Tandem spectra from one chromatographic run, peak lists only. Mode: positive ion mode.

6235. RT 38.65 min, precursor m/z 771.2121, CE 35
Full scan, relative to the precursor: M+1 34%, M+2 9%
data <- data.frame(mz = c(301.102, 286.159, 271.062, 258.108),
  ab = c(100, 11, 31, 5))

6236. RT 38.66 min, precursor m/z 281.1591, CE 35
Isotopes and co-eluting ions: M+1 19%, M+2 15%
data <- data.frame(mz = c(271.840, 263.088, 262.158, 252.967, 251.230, 250.066, 249.144, 245.150, 239.238, 237.175, 236.238, 235.181, 232.942, 225.241, 222.835, 221.048, 219.052, 204.908, 191.141, 189.053, 180.873, 177.173, 154.911, 147.100, 137.109, 126.942, 119.018, 108.969),
  ab = c(10, 100, 7, 45, 25, 22, 18, 20, 11, 8, 9, 25, 8, 14, 13, 24, 12, 11, 13, 11, 12, 10, 8, 16, 10, 8, 17, 8))

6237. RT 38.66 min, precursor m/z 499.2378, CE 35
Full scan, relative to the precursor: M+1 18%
data <- data.frame(mz = c(491.706, 484.206, 483.379, 482.462, 481.368, 465.195, 456.854, 454.674, 447.061, 441.073, 435.401, 421.156, 401.067, 380.851, 369.252, 367.021, 357.211, 354.374, 351.142, 348.239, 335.298, 333.161, 326.151, 321.150, 301.090, 279.088, 276.877, 211.176),
  ab = c(28, 11, 100, 19, 7, 15, 11, 7, 12, 10, 6, 11, 12, 10, 18, 9, 7, 8, 12, 7, 7, 9, 11, 18, 15, 10, 11, 8))

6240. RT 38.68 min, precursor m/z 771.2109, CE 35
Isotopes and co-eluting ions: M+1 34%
data <- data.frame(mz = c(301.120, 286.096, 271.076, 258.140),
  ab = c(100, 14, 17, 6))

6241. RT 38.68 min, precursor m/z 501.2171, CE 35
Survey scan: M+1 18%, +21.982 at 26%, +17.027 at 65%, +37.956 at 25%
data <- data.frame(mz = c(483.309, 473.367, 471.460, 466.244, 465.454, 457.261, 455.499, 439.358, 437.190, 424.013, 411.139, 401.472, 382.975, 378.786, 369.288, 356.143, 354.215, 350.425, 339.232, 335.151, 325.112, 321.213, 309.134, 301.038, 279.092, 255.080, 231.262, 191.089),
  ab = c(100, 16, 6, 8, 25, 37, 8, 14, 6, 6, 11, 12, 6, 8, 8, 7, 15, 6, 40, 23, 9, 8, 11, 26, 20, 7, 13, 7))

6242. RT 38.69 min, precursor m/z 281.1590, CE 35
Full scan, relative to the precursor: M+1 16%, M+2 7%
data <- data.frame(mz = c(266.132, 265.110, 263.225, 253.138, 251.820, 251.122, 249.224, 244.934, 239.195, 238.249, 237.123, 235.120, 233.269, 223.152, 221.005, 217.042, 215.146, 209.068, 206.948, 205.083, 181.054, 176.931, 170.924, 159.110, 145.102, 119.031, 107.114, 96.995),
  ab = c(21, 12, 100, 29, 9, 8, 14, 13, 14, 8, 10, 29, 12, 8, 26, 19, 7, 8, 16, 15, 7, 7, 7, 6, 10, 74, 7, 6))

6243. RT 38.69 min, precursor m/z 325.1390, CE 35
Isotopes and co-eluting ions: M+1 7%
data <- data.frame(mz = c(307.130, 269.298, 268.159, 191.089),
  ab = c(100, 8, 34, 13))

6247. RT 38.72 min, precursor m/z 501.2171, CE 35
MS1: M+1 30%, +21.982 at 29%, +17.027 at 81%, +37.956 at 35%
data <- data.frame(mz = c(492.562, 491.019, 483.464, 482.761, 473.528, 470.457, 469.265, 465.253, 442.522, 441.353, 426.417, 420.080, 414.165, 401.168, 379.085, 371.974, 369.356, 355.007, 353.855, 339.196, 338.311, 336.126, 325.004, 306.913, 301.102, 278.978, 247.086, 194.160),
  ab = c(37, 13, 100, 78, 30, 11, 10, 16, 12, 23, 15, 15, 11, 19, 15, 13, 42, 12, 32, 30, 29, 13, 16, 14, 12, 26, 12, 12))

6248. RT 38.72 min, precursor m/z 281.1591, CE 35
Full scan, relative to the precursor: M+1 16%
data <- data.frame(mz = c(272.224, 265.184, 264.240, 263.074, 256.261, 253.233, 250.135, 249.130, 245.216, 244.046, 239.967, 237.264, 236.250, 235.196, 225.156, 220.986, 220.174, 206.969, 205.219, 198.076, 193.184, 191.022, 183.183, 147.000, 121.076, 119.150),
  ab = c(11, 10, 10, 100, 4, 24, 9, 10, 20, 7, 5, 21, 5, 9, 5, 15, 7, 7, 6, 5, 13, 13, 6, 9, 6, 12))

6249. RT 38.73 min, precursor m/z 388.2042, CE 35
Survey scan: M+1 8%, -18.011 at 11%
data <- data.frame(mz = c(379.258, 371.284, 370.138, 360.335, 359.207, 351.953, 344.239, 340.373, 339.371, 330.790, 330.115, 322.300, 307.333, 280.207, 268.102, 267.159, 266.121, 252.309, 243.782, 236.178, 229.034, 226.184, 215.170, 213.040, 208.142, 207.134, 185.105, 181.973),
  ab = c(11, 15, 100, 15, 8, 12, 16, 6, 6, 7, 10, 43, 6, 6, 21, 15, 11, 6, 5, 6, 9, 6, 5, 5, 10, 6, 5, 5))

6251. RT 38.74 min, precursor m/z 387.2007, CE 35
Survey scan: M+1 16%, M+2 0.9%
data <- data.frame(mz = c(369.086, 368.227, 328.941, 225.017, 224.227, 207.092, 189.140, 149.074),
  ab = c(47, 6, 5, 33, 5, 100, 12, 9))

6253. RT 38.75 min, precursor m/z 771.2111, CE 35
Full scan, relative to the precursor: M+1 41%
data <- data.frame(mz = c(302.110, 301.130, 286.068, 271.055, 268.124, 258.126),
  ab = c(22, 100, 18, 6, 4, 8))

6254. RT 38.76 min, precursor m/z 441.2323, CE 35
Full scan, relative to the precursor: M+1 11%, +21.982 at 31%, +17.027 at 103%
data <- data.frame(mz = c(431.993, 424.443, 423.035, 413.451, 405.215, 399.820, 397.182, 396.260, 380.980, 379.990, 366.440, 333.040, 321.089, 317.042, 314.223, 309.107, 308.290, 288.236, 279.087, 278.220, 261.219, 193.011, 146.942),
  ab = c(6, 4, 100, 4, 10, 8, 12, 18, 21, 5, 6, 11, 41, 6, 7, 9, 12, 4, 10, 4, 4, 7, 17))

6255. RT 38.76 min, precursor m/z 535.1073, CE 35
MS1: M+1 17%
data <- data.frame(mz = c(449.158, 287.108),
  ab = c(11, 100))

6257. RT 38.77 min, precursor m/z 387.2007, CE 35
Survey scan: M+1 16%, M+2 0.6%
data <- data.frame(mz = c(368.940, 225.086, 207.038, 189.075, 161.088, 149.099),
  ab = c(44, 25, 100, 10, 4, 10))

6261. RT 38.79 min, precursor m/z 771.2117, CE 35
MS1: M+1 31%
data <- data.frame(mz = c(302.106, 301.148, 286.084, 271.049, 258.115),
  ab = c(21, 100, 18, 5, 8))

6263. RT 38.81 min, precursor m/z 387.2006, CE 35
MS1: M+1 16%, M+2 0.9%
data <- data.frame(mz = c(369.066, 368.432, 367.765, 225.065, 207.053, 189.068, 161.141, 149.128),
  ab = c(30, 12, 5, 21, 100, 12, 5, 9))

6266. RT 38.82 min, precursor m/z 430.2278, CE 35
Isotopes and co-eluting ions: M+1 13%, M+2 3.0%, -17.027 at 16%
data <- data.frame(mz = c(415.240, 413.335, 386.964, 386.333, 368.866, 281.893, 281.003, 224.898, 224.182, 207.113, 189.191, 149.058),
  ab = c(6, 5, 73, 20, 30, 5, 5, 41, 5, 100, 9, 7))

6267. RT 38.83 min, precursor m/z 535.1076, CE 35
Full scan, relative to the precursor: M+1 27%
data <- data.frame(mz = c(449.088, 287.115),
  ab = c(9, 100))

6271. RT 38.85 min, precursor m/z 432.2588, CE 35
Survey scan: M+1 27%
data <- data.frame(mz = c(386.912, 386.237, 369.047, 368.180, 224.835, 207.066, 189.085, 149.119),
  ab = c(75, 8, 24, 7, 40, 100, 7, 6))

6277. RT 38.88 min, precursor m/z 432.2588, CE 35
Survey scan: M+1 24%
data <- data.frame(mz = c(386.892, 386.194, 368.888, 225.028, 207.057, 189.099, 161.154, 149.102),
  ab = c(82, 12, 29, 40, 100, 9, 4, 6))

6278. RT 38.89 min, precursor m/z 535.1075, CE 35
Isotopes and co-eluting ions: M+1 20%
data <- data.frame(mz = c(449.082, 287.088),
  ab = c(9, 100))

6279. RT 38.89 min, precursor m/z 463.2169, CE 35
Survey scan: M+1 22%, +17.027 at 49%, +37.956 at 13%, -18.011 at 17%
data <- data.frame(mz = c(454.033, 445.227, 444.489, 427.271, 419.381, 418.753, 382.329, 374.452, 331.081, 301.117, 300.202, 169.021),
  ab = c(7, 19, 10, 4, 100, 5, 14, 21, 11, 54, 22, 5))

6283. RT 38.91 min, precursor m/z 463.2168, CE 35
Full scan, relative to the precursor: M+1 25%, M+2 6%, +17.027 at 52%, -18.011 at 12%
data <- data.frame(mz = c(445.217, 444.231, 427.308, 419.348, 383.056, 382.270, 375.310, 374.419, 331.194, 301.067, 300.004, 211.063),
  ab = c(21, 11, 5, 100, 4, 9, 6, 29, 9, 45, 27, 4))

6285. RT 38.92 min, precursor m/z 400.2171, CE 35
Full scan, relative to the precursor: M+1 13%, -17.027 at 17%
data <- data.frame(mz = c(381.274, 377.751, 372.288, 365.067, 364.405, 357.286, 355.852, 354.232, 341.948, 341.118, 324.964, 319.322, 318.321, 296.332, 294.941, 271.121, 258.938, 257.886, 255.960, 250.936, 243.288, 238.171, 224.285, 163.082, 152.040, 150.183, 135.069, 134.141),
  ab = c(12, 8, 12, 8, 7, 6, 8, 7, 9, 16, 7, 21, 7, 8, 100, 7, 37, 7, 6, 43, 7, 13, 8, 11, 7, 11, 10, 8))

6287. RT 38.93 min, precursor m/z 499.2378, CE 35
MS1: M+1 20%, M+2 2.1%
data <- data.frame(mz = c(481.351, 480.570, 462.974, 455.302, 445.280, 439.454, 415.455, 412.243, 394.078, 377.040, 367.380, 353.273, 343.201, 339.023, 337.172, 335.173, 333.173, 332.315, 323.043, 308.293, 289.137, 277.138, 272.993, 255.300, 193.090, 163.031, 160.926, 143.161),
  ab = c(100, 21, 21, 43, 11, 10, 7, 13, 7, 12, 16, 8, 10, 17, 16, 46, 16, 12, 10, 6, 15, 8, 6, 8, 6, 6, 13, 9))

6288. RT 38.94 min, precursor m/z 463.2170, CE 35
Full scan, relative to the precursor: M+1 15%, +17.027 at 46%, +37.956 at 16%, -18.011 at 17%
data <- data.frame(mz = c(445.291, 444.364, 419.221, 383.017, 382.079, 374.451, 331.130, 301.111, 300.088, 287.235),
  ab = c(18, 10, 100, 6, 15, 25, 9, 40, 25, 4))

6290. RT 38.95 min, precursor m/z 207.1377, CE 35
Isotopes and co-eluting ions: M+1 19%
data <- data.frame(mz = c(189.096, 179.135, 171.032, 165.088, 163.113, 161.072, 151.103, 149.009, 147.021, 136.996, 122.956, 121.075, 119.087),
  ab = c(100, 15, 7, 16, 6, 29, 21, 51, 13, 8, 11, 5, 6))

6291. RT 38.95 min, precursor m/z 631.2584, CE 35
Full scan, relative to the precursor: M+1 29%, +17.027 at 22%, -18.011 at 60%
data <- data.frame(mz = c(620.401, 618.063, 614.249, 613.309, 612.423, 603.293, 599.909, 595.289, 587.067, 585.363, 584.299, 582.686, 561.584, 556.474, 501.188, 498.978, 498.093, 496.686, 483.357, 469.363, 468.299, 455.382, 454.279, 361.955, 347.670, 336.094, 285.177, 181.983),
  ab = c(23, 31, 17, 68, 88, 15, 13, 20, 20, 18, 21, 16, 20, 15, 15, 14, 100, 29, 15, 14, 96, 73, 25, 13, 19, 14, 12, 19))

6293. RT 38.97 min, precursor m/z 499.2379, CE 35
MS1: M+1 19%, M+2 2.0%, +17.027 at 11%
data <- data.frame(mz = c(490.061, 481.200, 463.270, 455.084, 440.403, 432.868, 412.384, 351.140, 338.934, 335.205, 333.380, 331.184, 329.240, 323.001, 320.993, 319.266, 317.117, 289.120, 250.926, 160.943, 144.916, 142.987),
  ab = c(9, 100, 35, 29, 10, 5, 13, 4, 20, 35, 8, 4, 4, 11, 16, 12, 7, 9, 6, 18, 4, 12))

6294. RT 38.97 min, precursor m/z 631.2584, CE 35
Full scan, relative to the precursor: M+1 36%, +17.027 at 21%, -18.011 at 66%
data <- data.frame(mz = c(614.308, 613.283, 612.244, 599.544, 595.706, 594.407, 587.275, 583.942, 581.999, 554.662, 502.365, 501.560, 499.071, 498.325, 497.203, 496.204, 469.156, 468.261, 455.363, 440.305, 439.386, 437.772, 436.819, 407.302, 406.189, 399.823, 358.213, 207.058),
  ab = c(19, 73, 57, 11, 27, 16, 32, 16, 13, 23, 22, 18, 19, 100, 18, 10, 40, 82, 46, 12, 11, 11, 22, 11, 15, 13, 13, 18))

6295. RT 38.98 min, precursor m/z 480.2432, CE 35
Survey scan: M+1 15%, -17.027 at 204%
data <- data.frame(mz = c(471.248, 468.799, 463.221, 462.117, 444.232, 436.286, 435.527, 434.240, 426.133, 425.308, 413.782, 381.153, 375.269, 359.014, 341.118, 327.296, 323.136, 318.148, 317.157, 300.053, 299.068, 281.840, 270.887, 235.062, 193.104, 187.146, 179.048, 146.152),
  ab = c(11, 10, 12, 63, 6, 58, 20, 14, 9, 6, 5, 6, 10, 100, 30, 6, 7, 49, 42, 7, 8, 6, 12, 11, 20, 6, 5, 6))

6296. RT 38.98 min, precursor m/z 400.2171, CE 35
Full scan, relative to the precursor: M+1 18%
data <- data.frame(mz = c(381.348, 377.104, 365.230, 356.025, 310.241, 295.006, 294.225, 258.998, 257.189, 250.922, 249.883, 240.950, 237.997, 220.918, 220.237, 162.952, 114.979),
  ab = c(20, 5, 5, 7, 6, 100, 24, 17, 7, 27, 5, 7, 9, 4, 6, 7, 15))

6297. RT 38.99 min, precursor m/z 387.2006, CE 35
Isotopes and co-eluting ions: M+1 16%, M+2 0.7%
data <- data.frame(mz = c(379.931, 371.121, 369.210, 368.114, 357.213, 353.285, 345.266, 343.182, 339.144, 337.142, 329.089, 309.350, 308.326, 299.222, 285.209, 276.866, 259.207, 257.210, 227.115, 209.158, 207.131, 191.111, 188.868, 169.069, 163.080, 148.955),
  ab = c(6, 100, 4, 8, 11, 14, 15, 6, 6, 5, 5, 5, 4, 5, 7, 4, 9, 9, 88, 76, 12, 16, 5, 6, 7, 14))

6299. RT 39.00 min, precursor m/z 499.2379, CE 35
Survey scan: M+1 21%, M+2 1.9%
data <- data.frame(mz = c(487.028, 484.458, 483.329, 481.262, 480.550, 474.085, 465.715, 463.069, 455.236, 445.342, 439.537, 412.176, 337.137, 335.108, 333.322, 323.192, 320.946, 318.732, 307.189, 305.975, 289.135, 283.328, 267.843, 194.036, 192.913, 161.004, 144.998, 143.046),
  ab = c(8, 9, 6, 100, 23, 4, 5, 23, 19, 7, 6, 10, 13, 35, 12, 19, 14, 8, 4, 6, 9, 6, 4, 6, 6, 19, 7, 13))

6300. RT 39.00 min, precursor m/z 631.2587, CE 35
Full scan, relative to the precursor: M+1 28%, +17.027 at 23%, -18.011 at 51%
data <- data.frame(mz = c(613.396, 612.392, 599.347, 598.223, 594.358, 583.894, 571.402, 570.362, 569.217, 564.117, 550.032, 513.524, 501.240, 498.468, 497.662, 496.680, 495.563, 485.212, 469.365, 468.333, 465.383, 455.418, 450.362, 441.439, 439.114, 335.359, 288.292, 182.114),
  ab = c(66, 68, 10, 12, 18, 11, 11, 14, 13, 13, 11, 11, 12, 32, 11, 18, 17, 10, 34, 100, 12, 79, 10, 12, 20, 10, 13, 13))

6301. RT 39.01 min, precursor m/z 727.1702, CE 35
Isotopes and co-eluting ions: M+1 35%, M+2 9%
data <- data.frame(mz = c(709.229, 708.416, 579.363, 565.160, 547.313, 479.134, 433.311, 359.346, 317.224),
  ab = c(15, 16, 4, 13, 6, 62, 4, 8, 100))

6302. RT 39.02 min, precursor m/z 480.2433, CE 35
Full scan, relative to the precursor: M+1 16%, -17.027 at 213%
data <- data.frame(mz = c(470.898, 468.329, 462.346, 450.502, 444.173, 436.167, 433.948, 404.232, 358.951, 341.212, 329.143, 326.981, 323.300, 318.149, 317.003, 311.235, 300.212, 271.140, 255.041, 217.208, 205.133, 178.957, 137.058),
  ab = c(18, 9, 28, 5, 5, 53, 9, 5, 100, 24, 8, 10, 6, 47, 25, 6, 11, 4, 5, 4, 5, 6, 4))

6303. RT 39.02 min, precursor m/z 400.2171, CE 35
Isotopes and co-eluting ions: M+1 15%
data <- data.frame(mz = c(390.927, 385.052, 382.761, 382.151, 364.171, 294.956, 268.044, 258.966, 250.828, 241.001, 221.189, 132.907, 114.928),
  ab = c(7, 5, 70, 34, 6, 100, 4, 27, 42, 5, 4, 5, 7))

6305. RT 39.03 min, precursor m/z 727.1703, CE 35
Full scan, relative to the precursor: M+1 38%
data <- data.frame(mz = c(709.259, 708.365, 702.358, 691.381, 606.438, 584.660, 565.209, 564.228, 547.142, 521.005, 479.243, 478.578, 461.352, 425.101, 359.120, 317.252, 302.283),
  ab = c(24, 17, 4, 4, 6, 5, 31, 6, 13, 5, 92, 10, 6, 4, 12, 100, 7))

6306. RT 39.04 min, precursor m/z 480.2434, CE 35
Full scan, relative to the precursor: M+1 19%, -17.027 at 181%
data <- data.frame(mz = c(471.451, 470.841, 462.441, 461.699, 458.519, 441.693, 436.215, 435.180, 434.170, 426.413, 407.799, 395.096, 368.712, 363.080, 359.021, 341.184, 318.157, 317.157, 315.213, 300.312, 281.930, 255.135, 235.061, 193.099, 178.964, 175.055, 163.013, 162.082),
  ab = c(4, 16, 27, 15, 5, 5, 52, 7, 5, 6, 4, 4, 6, 4, 100, 32, 35, 20, 7, 12, 6, 5, 6, 12, 5, 5, 4, 7))

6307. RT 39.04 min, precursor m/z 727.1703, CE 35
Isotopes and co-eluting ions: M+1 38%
data <- data.frame(mz = c(718.910, 715.862, 711.612, 710.399, 709.359, 691.309, 672.991, 637.664, 628.593, 595.810, 566.291, 565.107, 548.967, 547.292, 519.217, 513.086, 480.153, 479.131, 462.251, 434.209, 398.987, 360.081, 359.126, 318.158, 317.182, 301.172, 288.051, 285.719),
  ab = c(6, 5, 5, 16, 34, 10, 5, 7, 5, 11, 18, 31, 14, 14, 6, 7, 30, 100, 5, 5, 4, 6, 12, 49, 92, 8, 5, 5))

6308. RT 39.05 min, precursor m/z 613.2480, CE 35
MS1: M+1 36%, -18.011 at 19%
data <- data.frame(mz = c(604.189, 603.435, 597.054, 595.352, 594.328, 587.824, 583.714, 581.507, 577.539, 576.611, 569.171, 568.494, 547.751, 541.519, 499.060, 491.303, 484.233, 483.124, 481.283, 451.211, 434.980, 433.706, 432.229, 431.123, 421.232, 347.044, 275.171, 217.029),
  ab = c(13, 12, 9, 73, 100, 9, 12, 11, 16, 25, 9, 9, 16, 9, 9, 12, 14, 10, 65, 13, 9, 12, 11, 15, 12, 8, 9, 9))

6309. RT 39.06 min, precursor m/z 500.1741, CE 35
data <- data.frame(mz = c(482.247, 481.215, 380.159, 324.179, 308.060, 306.259, 204.091, 178.965, 162.097, 144.034),
  ab = c(44, 8, 21, 4, 100, 4, 6, 6, 15, 8))

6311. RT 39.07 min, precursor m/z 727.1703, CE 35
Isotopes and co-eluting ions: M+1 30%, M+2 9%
data <- data.frame(mz = c(709.395, 708.554, 565.234, 547.126, 479.103, 461.294, 359.054, 317.119),
  ab = c(12, 14, 48, 15, 89, 4, 11, 100))

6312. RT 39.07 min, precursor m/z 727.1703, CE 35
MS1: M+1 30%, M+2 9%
data <- data.frame(mz = c(713.766, 711.804, 710.491, 709.424, 700.177, 696.219, 692.351, 680.959, 665.218, 663.734, 607.306, 596.295, 566.159, 565.138, 549.245, 548.039, 517.000, 491.987, 480.119, 479.073, 470.265, 433.233, 343.049, 325.251, 318.194, 317.187, 301.108, 299.219),
  ab = c(23, 23, 22, 68, 9, 11, 11, 8, 10, 9, 10, 13, 57, 25, 8, 12, 14, 8, 71, 40, 15, 16, 11, 8, 68, 100, 28, 8))

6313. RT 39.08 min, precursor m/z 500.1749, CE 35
data <- data.frame(mz = c(482.227, 481.221, 380.120, 335.153, 324.227, 308.207, 204.175, 178.994, 162.066, 144.067),
  ab = c(44, 11, 23, 4, 5, 100, 8, 7, 18, 6))

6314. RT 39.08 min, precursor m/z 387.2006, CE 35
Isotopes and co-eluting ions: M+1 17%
data <- data.frame(mz = c(371.235, 370.385, 353.175, 345.066, 331.005, 227.094, 209.164, 207.128, 191.114, 163.062, 148.950),
  ab = c(50, 9, 5, 11, 4, 100, 81, 8, 19, 5, 9))

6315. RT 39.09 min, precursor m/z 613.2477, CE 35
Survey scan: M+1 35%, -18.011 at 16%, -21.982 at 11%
data <- data.frame(mz = c(604.442, 602.399, 601.323, 596.431, 595.538, 594.793, 588.113, 577.122, 576.236, 569.124, 539.898, 538.853, 533.448, 531.129, 524.664, 516.296, 497.376, 491.842, 481.349, 466.529, 451.354, 437.282, 435.016, 432.262, 431.333, 418.997, 393.656, 274.983),
  ab = c(12, 18, 32, 16, 65, 100, 14, 36, 19, 25, 12, 14, 16, 15, 14, 17, 11, 21, 50, 11, 19, 23, 16, 11, 53, 21, 20, 41))

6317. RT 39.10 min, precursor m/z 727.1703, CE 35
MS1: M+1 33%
data <- data.frame(mz = c(710.266, 709.416, 704.576, 695.818, 683.460, 606.472, 605.577, 578.886, 576.115, 566.270, 565.180, 549.450, 548.442, 547.362, 491.214, 480.212, 479.019, 462.141, 453.078, 439.300, 359.097, 318.173, 317.121, 301.315),
  ab = c(19, 23, 10, 5, 7, 6, 5, 4, 4, 42, 24, 7, 6, 5, 4, 35, 62, 5, 4, 5, 9, 39, 100, 6))

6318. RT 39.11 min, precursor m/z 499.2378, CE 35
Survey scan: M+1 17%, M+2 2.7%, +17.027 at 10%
data <- data.frame(mz = c(482.223, 481.493, 380.210, 308.148, 306.170, 204.084, 178.974, 162.047, 144.040),
  ab = c(32, 4, 16, 100, 4, 6, 5, 18, 6))

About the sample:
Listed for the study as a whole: Petroselinum crispum, blank sample
Acquired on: LTQ-FT (Thermo Fisher Scientific)
Run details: treatment: cultivation shelf grown; organism: Petroselinum crispum; tissue: shoot; cultivar: Paramount
Study: LC-MS analysis of parsley
